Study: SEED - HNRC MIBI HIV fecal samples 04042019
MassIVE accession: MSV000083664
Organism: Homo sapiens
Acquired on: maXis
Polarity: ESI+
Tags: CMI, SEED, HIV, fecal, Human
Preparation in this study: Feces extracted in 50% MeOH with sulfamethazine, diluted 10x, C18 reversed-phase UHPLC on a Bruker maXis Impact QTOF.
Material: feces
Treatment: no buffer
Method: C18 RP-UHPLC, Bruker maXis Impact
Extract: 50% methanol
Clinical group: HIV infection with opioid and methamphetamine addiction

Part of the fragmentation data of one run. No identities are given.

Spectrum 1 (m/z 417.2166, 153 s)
215.1384 999
127.0853 476
175.0894 165
216.1404 148
70.0637 110
169.1316 62
128.0869 57
349.1810 50
86.0931 38
129.0986 37
104.0515 34
136.0730 32
269.0772 31
82.0643 31
120.0786 27
217.1387 26

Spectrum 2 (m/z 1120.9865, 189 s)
204.0855 999
138.0536 289
168.0647 281
366.1395 233
186.0750 142
163.0591 124
528.1915 107
145.0482 85
205.0882 75
126.0539 75
690.2444 61
852.3030 52
127.0350 33
877.9072 33
1120.9803 30
1039.9684 29
796.8882 28
367.1442 27
324.1544 27
691.2451 26
695.3306 25
529.1929 25
877.4047 23
85.0267 21
169.0683 21
144.0634 20

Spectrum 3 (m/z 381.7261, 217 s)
89.0589 999
133.0844 646
177.1117 349
277.0951 194
166.0887 187
175.1200 180

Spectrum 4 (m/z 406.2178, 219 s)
406.2169 999
133.0845 267
89.0587 259
177.1107 174
403.7086 49
233.0682 45
144.0774 44
403.2090 38
189.0411 35
166.0894 33
221.1384 32
87.0414 23
391.1947 19
217.1052 19
375.1981 19
131.0725 18
277.0939 17
129.1011 16
262.1243 15
90.0613 15
347.1663 15
305.1593 15
287.1444 14
259.0847 14
91.0649 13
120.0818 13
240.1123 11
331.1749 11

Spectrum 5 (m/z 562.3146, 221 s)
136.0748 999
249.1581 371
129.1019 210
514.3674 209
185.1629 163
492.2961 148
277.1561 145
86.0969 127
137.0770 125
226.1555 119
213.0871 114
119.0483 109
492.7982 106
120.0783 100
214.1163 96
515.3749 94
195.0767 85
253.1637 64
185.0959 62
310.1017 59
186.1638 50
493.3074 50
197.0929 48
70.0642 47
127.0873 47
250.1594 46
245.0766 46
91.0515 45
169.0938 44
443.7636 42
293.0809 41
72.0790 40
292.0952 39
327.1262 39
186.1225 39
209.0910 39

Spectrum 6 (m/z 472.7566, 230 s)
472.7565 999
133.0845 228
89.0584 173
177.1109 123
221.1359 61
166.0883 59
129.1007 46
469.7468 45
134.0870 37
419.2291 31
222.1366 28
144.0741 24
110.0703 23
188.1027 20
303.1369 20
331.1712 19

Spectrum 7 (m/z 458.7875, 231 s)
414.2992 999
415.3016 247
89.0585 109
129.0992 85
177.1100 65
120.0786 63
133.0889 56
396.2943 55
416.3013 52
110.0706 51
98.0948 40
87.0435 40
187.0854 40

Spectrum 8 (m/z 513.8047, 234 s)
133.0847 999
177.1111 708
89.0587 588
144.0755 351
166.0888 260
221.1373 171
134.0884 86
124.0806 86
102.0660 76
188.1020 68
178.1154 62
265.1646 62
80.0537 52
87.0421 45
131.0689 45
122.0630 44
175.0947 41
146.0941 41
117.0905 39
375.1973 36
479.2399 35
435.2198 35

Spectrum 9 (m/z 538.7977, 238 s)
538.7972 999
133.0845 115
89.0583 90
177.1108 87
144.0757 78
166.0885 32
535.7814 21
536.2909 18
221.1386 16
188.1004 14
131.0659 13
134.0890 11
535.2862 11
136.0739 10
287.1410 10
129.1026 9

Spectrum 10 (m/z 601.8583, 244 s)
133.0848 999
89.0588 488
177.1111 467
144.0764 400
166.0892 290
221.1384 144
188.1026 126
155.0985 95
102.0659 73
178.1142 67
134.0886 63
124.0800 50
131.0689 49
87.0428 46
265.1635 45
419.2243 39
567.2990 38
210.1150 37
199.1220 35
569.3123 34
175.0941 31
122.0628 30

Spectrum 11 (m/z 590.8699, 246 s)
344.1736 999
343.1665 625
469.2581 203
468.2498 201
345.1776 161
470.2636 84
133.0856 25

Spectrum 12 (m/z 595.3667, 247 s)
470.2789 999
595.3664 728
345.1910 622
471.2822 317
346.1941 139
344.1827 82
166.0905 46
472.2849 43
343.1755 30
126.0939 27
180.1067 23
593.3502 20
